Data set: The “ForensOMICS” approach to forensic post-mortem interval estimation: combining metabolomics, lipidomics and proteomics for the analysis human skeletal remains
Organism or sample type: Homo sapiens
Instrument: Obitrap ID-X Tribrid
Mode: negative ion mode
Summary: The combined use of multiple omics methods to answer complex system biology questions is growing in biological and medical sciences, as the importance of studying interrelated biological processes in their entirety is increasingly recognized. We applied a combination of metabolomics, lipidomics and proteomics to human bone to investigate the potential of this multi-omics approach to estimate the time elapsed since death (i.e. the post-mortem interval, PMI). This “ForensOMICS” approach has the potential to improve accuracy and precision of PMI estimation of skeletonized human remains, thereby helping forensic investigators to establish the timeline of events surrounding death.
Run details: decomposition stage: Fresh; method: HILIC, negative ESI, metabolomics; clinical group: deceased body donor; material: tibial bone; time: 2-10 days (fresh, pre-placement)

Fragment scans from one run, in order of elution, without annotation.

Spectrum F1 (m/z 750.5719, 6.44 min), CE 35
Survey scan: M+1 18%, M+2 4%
strong (>30%): 690.5542
medium (5-30%): 168.0424 227.2008 255.2321 688.5481 689.5514
weak (<5%): 169.0457 170.0467

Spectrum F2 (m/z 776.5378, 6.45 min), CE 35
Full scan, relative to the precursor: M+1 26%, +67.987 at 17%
strong (>30%): 253.2155 255.2311 281.2471 716.5209 776.5481
medium (5-30%): 89.9002 110.1159 137.1552 181.1001 221.2765 227.1998 241.0922 335.1490 341.2389 346.6844 377.2357 455.7517 611.5325 671.0508 679.0511 694.8219

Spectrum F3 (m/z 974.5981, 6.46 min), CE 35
strong (>30%): 135.1435 136.8901 142.0947 144.0841 152.9572 158.8789 169.9728 187.0157 187.9621 210.9299 239.8716 253.7486 324.3549 370.7274 404.7261

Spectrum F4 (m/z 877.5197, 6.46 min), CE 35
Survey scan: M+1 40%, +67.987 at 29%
strong (>30%): 146.9604 174.9551
medium (5-30%): 118.9656 699.5580 741.6009 831.6570

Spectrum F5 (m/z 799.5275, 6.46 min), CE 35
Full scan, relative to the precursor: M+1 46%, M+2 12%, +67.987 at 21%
strong (>30%): 96.9594 799.5306
medium (5-30%): 96.9689 683.2067 687.5422
weak (<5%): 113.9679 129.1408 133.0737 137.1154 262.0942 281.2470 555.9620

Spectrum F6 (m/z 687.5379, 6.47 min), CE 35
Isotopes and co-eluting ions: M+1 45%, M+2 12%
strong (>30%): 687.5416
medium (5-30%): 168.0421 508.3240 509.3272 641.4252
weak (<5%): 96.0179 109.9345 126.1036 144.1816 169.9890 206.8060 261.0782 292.3088 322.7431 376.2375 402.0863

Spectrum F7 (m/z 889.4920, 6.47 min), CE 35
strong (>30%): 95.0737 189.9610 223.0106 241.2733 281.2465 369.9982 622.4501 678.0669 687.5485 821.5140

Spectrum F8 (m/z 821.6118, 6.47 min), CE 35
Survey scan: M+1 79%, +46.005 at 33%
strong (>30%): 821.6115
medium (5-30%): 113.0239 208.9512 255.2313 281.2474 400.7582 457.9103 707.5452
weak (<5%): 116.0392 134.9685 150.0380 179.2061 189.2282

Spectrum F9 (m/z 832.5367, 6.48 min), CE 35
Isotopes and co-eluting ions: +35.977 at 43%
strong (>30%): 129.9749 688.5453 786.4447
medium (5-30%): 202.7914 247.0927 253.8154 259.0745 281.2463 306.0108 504.6807 534.1928

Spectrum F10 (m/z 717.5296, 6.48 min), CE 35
strong (>30%): 99.0089
medium (5-30%): 119.1432 166.8049 278.2978 323.3241 340.6581 459.6743 566.0721 647.8940 693.2942 717.5310

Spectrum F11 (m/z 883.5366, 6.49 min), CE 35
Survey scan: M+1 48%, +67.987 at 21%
strong (>30%): 112.9849 687.5417
medium (5-30%): 168.0420 180.9721
weak (<5%): 147.9848 278.9516 546.4709 563.3406 645.8893

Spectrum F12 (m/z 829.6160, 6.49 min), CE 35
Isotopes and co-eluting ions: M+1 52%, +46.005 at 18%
strong (>30%): 687.5422
medium (5-30%): 116.1071 132.9614 261.1645 268.0356 281.2475 355.9360 452.9685 744.8285 824.0077
weak (<5%): 89.0507 99.8933 102.9151 104.9365

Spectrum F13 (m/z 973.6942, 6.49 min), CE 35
strong (>30%): 107.1218 125.9510 181.0110 276.8545 281.2464 359.2472 441.4887 459.8799 528.5344 578.6835

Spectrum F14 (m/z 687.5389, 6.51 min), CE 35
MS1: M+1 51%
strong (>30%): 687.5418
medium (5-30%): 117.9931 159.1110 168.0423 172.1428 172.9481 287.9801 337.3026 434.7766 493.7060 509.3279 548.1909 553.2457 554.4630 641.4258

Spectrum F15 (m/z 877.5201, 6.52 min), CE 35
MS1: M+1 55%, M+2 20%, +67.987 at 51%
strong (>30%): 146.9603 174.9551
medium (5-30%): 118.9654 255.2323 281.2474 699.5588 741.6033 809.6110 831.6508
weak (<5%): 161.8666 197.9153 250.7522 329.3894 356.1305 499.2409 858.6676

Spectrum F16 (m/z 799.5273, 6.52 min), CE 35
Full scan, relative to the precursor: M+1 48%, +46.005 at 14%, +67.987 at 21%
strong (>30%): 96.9594 799.5317
medium (5-30%): 96.9689 120.0883 159.1521 371.2872 397.7259 539.0315 687.5437
weak (<5%): 87.9407 101.0298 101.1076

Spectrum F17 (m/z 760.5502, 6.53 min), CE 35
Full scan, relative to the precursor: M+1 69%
strong (>30%): 714.5496
medium (5-30%): 99.8656 129.0612 149.8058 150.0094 183.9262 206.8409 259.7201 501.7645 631.7957 688.2173

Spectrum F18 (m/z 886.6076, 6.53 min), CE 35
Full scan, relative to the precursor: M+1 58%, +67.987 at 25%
strong (>30%): 97.9834 165.0538 205.1737 281.2481 506.4814 701.0326 819.6222

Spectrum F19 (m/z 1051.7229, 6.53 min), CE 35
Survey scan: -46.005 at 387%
strong (>30%): 106.8975 108.8789 114.1374 115.8370 123.8414 128.1608 180.1366 181.1095 280.3425 288.7668 332.9565 757.0275 926.4962

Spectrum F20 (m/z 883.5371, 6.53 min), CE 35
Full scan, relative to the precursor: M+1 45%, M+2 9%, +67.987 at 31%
strong (>30%): 112.9849 687.5425
medium (5-30%): 168.0422 180.9721 213.0005 380.3873 390.4231 661.9713 747.5571
weak (<5%): 127.8496 130.1008 134.1388 139.0428 210.2167

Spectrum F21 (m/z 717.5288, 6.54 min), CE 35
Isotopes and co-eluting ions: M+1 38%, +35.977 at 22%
strong (>30%): 99.0088
medium (5-30%): 165.0754 264.9040 359.7735 461.6648 550.4282 629.7169 645.6666 712.0734 717.5318

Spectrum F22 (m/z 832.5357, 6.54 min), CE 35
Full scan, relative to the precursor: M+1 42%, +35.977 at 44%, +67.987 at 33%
strong (>30%): 129.9748 155.9759 281.2469 470.2566 499.2432 688.5441 786.4444
medium (5-30%): 93.0554 134.9849 149.1245

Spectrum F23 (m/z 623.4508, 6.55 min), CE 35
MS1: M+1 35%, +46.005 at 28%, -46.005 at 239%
strong (>30%): 91.1151 94.0013 201.0872 249.1355 456.3407 465.8195 515.4416 522.2565 559.4336

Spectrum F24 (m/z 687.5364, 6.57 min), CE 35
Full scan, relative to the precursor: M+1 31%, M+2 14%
strong (>30%): 125.9849 178.1874 184.7837 396.8837 441.9340 483.8781 509.3282 580.0485 641.4250 663.7013 687.5411

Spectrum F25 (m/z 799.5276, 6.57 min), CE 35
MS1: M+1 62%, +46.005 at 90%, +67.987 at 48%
strong (>30%): 96.9595 153.8428 216.1015 241.9579 342.3206 345.1680 599.6674 739.5757
medium (5-30%): 99.0540 112.9850 116.8631 141.1856

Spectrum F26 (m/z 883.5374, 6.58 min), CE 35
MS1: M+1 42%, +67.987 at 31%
strong (>30%): 112.9850 687.5411
medium (5-30%): 115.0173 120.9290 180.9715 264.7311 269.9007 276.3138 326.1378 378.9954 461.1106 533.1787 597.1527

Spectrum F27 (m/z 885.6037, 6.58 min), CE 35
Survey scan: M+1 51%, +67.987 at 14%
strong (>30%): 107.1069 109.9350 155.8989 195.1021 219.9235 281.2481 388.0316 480.7338 499.4437 515.4220 634.9005 743.5003 818.2473 819.6272 822.1929

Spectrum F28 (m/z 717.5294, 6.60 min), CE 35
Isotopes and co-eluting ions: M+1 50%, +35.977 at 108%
strong (>30%): 99.0088 202.2418
medium (5-30%): 175.0510 357.7131 410.9659 448.7184 459.0089

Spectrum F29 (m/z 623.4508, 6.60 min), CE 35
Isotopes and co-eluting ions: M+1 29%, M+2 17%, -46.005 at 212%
strong (>30%): 173.4034
medium (5-30%): 77.5767 81.1724 93.0394 101.2084 102.6845 107.3316 125.2430 135.6719 141.6843 155.7749 173.4123 183.8106 238.4308 326.5385

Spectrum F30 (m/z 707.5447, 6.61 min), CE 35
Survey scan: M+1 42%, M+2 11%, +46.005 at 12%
strong (>30%): 125.0974 187.0980 227.2021 253.2179 443.3028 471.3344 707.5496
medium (5-30%): 97.0660 199.1708 243.1243 261.1349 281.2494 497.3500 525.3816
weak (<5%): 113.0245 225.1861 469.3175

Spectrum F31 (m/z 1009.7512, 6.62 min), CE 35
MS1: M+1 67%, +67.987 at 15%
strong (>30%): 281.2472 295.2266
medium (5-30%): 100.9495 110.9050 148.9936 169.9113 186.1183 243.0237 297.2413 308.7169 329.2308 529.2418 841.9663

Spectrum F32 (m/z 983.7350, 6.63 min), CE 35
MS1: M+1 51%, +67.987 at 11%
strong (>30%): 255.2316 295.2263
medium (5-30%): 99.8592 113.8396 115.0599 116.8700 121.8604 141.0544 141.8347 160.9612 201.1493 206.0512 261.9524 284.2621 286.1821 297.2413 329.2314 336.1252 465.1523 603.7003 677.6662

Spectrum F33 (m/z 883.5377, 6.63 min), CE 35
strong (>30%): 112.9848 113.9784 141.8692 163.8989 168.1827 177.8207 182.8576 183.0040 213.9331 220.9243 229.9029 387.3262 404.7086 611.3853 837.6328
medium (5-30%): 91.9259

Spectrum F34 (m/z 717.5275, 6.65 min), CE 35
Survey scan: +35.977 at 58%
strong (>30%): 99.0088 141.8664 175.9560 242.8427 466.7283 554.1837 599.7605 608.2425 689.1085 711.0634

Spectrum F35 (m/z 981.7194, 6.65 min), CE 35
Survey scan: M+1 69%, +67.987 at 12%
strong (>30%): 178.9976 238.1008 255.2319 475.4404 555.1795 948.9181
medium (5-30%): 107.0466

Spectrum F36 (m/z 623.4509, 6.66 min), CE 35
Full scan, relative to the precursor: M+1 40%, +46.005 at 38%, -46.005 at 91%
strong (>30%): 136.0832 229.9935 330.1433 361.2330 396.3982 463.3789

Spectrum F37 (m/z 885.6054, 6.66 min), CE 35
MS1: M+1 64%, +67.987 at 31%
strong (>30%): 142.9989 237.0091 281.2463 388.1829 466.1761 598.2348 602.3056 665.3638 686.8611 825.0527

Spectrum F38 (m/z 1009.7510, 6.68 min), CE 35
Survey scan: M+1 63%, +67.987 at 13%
strong (>30%): 281.2471 295.2261
medium (5-30%): 106.0663 134.8921 135.9760 143.1801 158.9148 192.9686 238.9328 270.3267 276.1567 314.3923 329.2310 329.3766

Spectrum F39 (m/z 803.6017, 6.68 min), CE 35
strong (>30%): 255.2315 279.2314 280.2348 743.5419 803.6025
medium (5-30%): 183.1015 256.2350 281.2470
weak (<5%): 253.2158 539.3578 742.5378

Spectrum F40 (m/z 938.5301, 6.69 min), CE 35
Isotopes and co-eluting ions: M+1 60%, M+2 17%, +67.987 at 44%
strong (>30%): 112.9849
medium (5-30%): 108.8570 114.8782 274.0887 297.1043 448.3414 526.5317

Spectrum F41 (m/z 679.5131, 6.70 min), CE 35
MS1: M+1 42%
strong (>30%): 113.0239 679.5161
medium (5-30%): 99.0084 312.8761 497.0281

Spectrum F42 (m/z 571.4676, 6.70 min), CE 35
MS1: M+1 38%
strong (>30%): 298.6971 391.2332 393.2321 525.3306 551.8870
medium (5-30%): 85.9709 217.9208 225.8424

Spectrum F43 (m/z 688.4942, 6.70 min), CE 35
strong (>30%): 462.2841 552.3344 642.3837
medium (5-30%): 101.9740 229.8374 237.9859 250.8634 298.1141 554.3165

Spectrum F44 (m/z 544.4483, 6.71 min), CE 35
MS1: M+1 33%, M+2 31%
strong (>30%): 480.2955 498.3062
medium (5-30%): 72.0009 81.9653 88.0795 145.9946 185.9824 268.9916 314.2415 339.8902 375.2386 391.2322 399.3307 432.0865 440.1036 462.2857

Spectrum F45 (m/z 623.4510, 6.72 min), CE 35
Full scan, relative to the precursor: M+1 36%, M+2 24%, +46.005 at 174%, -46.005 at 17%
strong (>30%): 80.9808 107.1029 112.9851 114.1559 166.1054 170.8545 218.9257 296.9951 494.9745 504.4134 525.2083 591.4563

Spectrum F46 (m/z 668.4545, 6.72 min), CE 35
strong (>30%): 100.9331 115.9200 158.9747
medium (5-30%): 86.9846 109.0108 127.8913 132.9216 141.9952 142.0293 142.1792 196.2045 206.9251 227.9750 276.9125 281.0620 298.6926 300.0332 333.1556 333.1791 607.1721

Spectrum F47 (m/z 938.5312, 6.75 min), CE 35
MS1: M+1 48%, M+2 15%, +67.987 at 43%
strong (>30%): 112.9849
medium (5-30%): 203.7734 211.0459 243.0193 265.1821 314.0216 682.8036

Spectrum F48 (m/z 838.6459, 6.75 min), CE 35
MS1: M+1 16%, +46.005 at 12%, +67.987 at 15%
strong (>30%): 838.6458
medium (5-30%): 201.1120 225.1122 255.2318 256.2348 281.2471 282.2508 792.6041
weak (<5%): 144.1862 153.8562 171.9728 172.7950 195.7959 199.1321 267.9912 411.7312 445.3995 548.5958 632.9097 700.7812 704.3302 813.0969

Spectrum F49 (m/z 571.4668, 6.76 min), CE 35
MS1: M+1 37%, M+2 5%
strong (>30%): 274.2062 300.9870 309.0746 357.7462 393.2333 525.3301

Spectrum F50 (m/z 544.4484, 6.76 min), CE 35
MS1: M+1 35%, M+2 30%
strong (>30%): 480.2957 498.3066 544.4481
medium (5-30%): 184.0428 185.2295 275.0564 391.2342 416.1182 479.7284

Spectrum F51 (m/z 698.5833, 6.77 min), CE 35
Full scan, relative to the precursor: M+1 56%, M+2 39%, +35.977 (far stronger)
strong (>30%): 126.0466 192.1655 282.2321 490.6808 567.9958 698.5871

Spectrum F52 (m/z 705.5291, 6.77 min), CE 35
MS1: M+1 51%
strong (>30%): 113.0246 705.5345
medium (5-30%): 131.0354 255.2336 279.2339 443.3027 467.3027

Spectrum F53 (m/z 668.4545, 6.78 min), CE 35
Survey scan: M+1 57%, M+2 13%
strong (>30%): 100.9331 115.9202 158.9749
weak (<5%): 83.0497 99.9250

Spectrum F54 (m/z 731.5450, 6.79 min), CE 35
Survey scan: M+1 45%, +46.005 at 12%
strong (>30%): 113.0246 463.2911 553.3410 595.3877 685.4384 731.5494
medium (5-30%): 205.2234 261.8524 281.2489 295.7485 312.2946 375.2390 396.1136 462.2876 467.3039 469.3229 495.3344 552.3393 594.3853

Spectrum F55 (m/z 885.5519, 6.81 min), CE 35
strong (>30%): 112.9849 281.2472 689.5582 817.6173
medium (5-30%): 123.9696 134.1017 175.7840 176.8338 179.1057 180.9723 192.0525 197.1169 199.8004 207.1021 225.1119 255.2316 553.3718 579.3833
weak (<5%): 121.1213

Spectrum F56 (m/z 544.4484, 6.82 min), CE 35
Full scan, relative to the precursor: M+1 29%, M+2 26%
strong (>30%): 480.2957 498.3066
medium (5-30%): 116.1169 184.0429 375.2381 544.4491

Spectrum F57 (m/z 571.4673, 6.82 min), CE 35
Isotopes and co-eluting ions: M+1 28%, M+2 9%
strong (>30%): 123.1307 136.8669 139.0117 310.7739 393.2314 394.8299 525.3278

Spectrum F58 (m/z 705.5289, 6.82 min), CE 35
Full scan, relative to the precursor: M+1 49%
strong (>30%): 113.0246 705.5349
medium (5-30%): 131.0350 255.2327 443.3024 681.0267
weak (<5%): 84.0726 84.9162 102.1248 147.1032

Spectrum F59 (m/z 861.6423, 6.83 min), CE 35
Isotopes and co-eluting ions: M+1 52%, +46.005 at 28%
strong (>30%): 281.2469 817.6174
medium (5-30%): 199.1324 225.1118 243.1219 253.2160 255.2315 282.2504 285.0537 413.8719 479.1448 553.3718 554.6470 599.4154 711.4519
weak (<5%): 95.9614 95.9642 108.0082

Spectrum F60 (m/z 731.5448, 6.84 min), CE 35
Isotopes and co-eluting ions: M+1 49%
strong (>30%): 113.0245 463.2905 553.3403 595.3873 685.4383 731.5499
medium (5-30%): 131.0346 279.2336 281.2486 448.2807 462.2886 467.3025 469.3188 552.3392 594.3856
weak (<5%): 296.8932 303.8789 344.9880 375.2397 440.3780 489.0906 651.9519

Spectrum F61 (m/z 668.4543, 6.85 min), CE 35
strong (>30%): 100.9331 115.9201 158.9746
medium (5-30%): 86.1006 141.0768 279.6982 298.2693 307.0708 321.9396

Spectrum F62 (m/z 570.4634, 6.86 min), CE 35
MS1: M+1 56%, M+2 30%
strong (>30%): 391.2328 392.2348 524.3312 570.4647
medium (5-30%): 224.8812 480.2959 510.0743

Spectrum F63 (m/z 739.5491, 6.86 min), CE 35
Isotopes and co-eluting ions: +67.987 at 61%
strong (>30%): 689.5571 693.5281
medium (5-30%): 83.0495 145.0495 168.0419 255.2314
weak (<5%): 227.2005 236.1040 281.2469 429.2818 457.3142 625.4974 685.1701
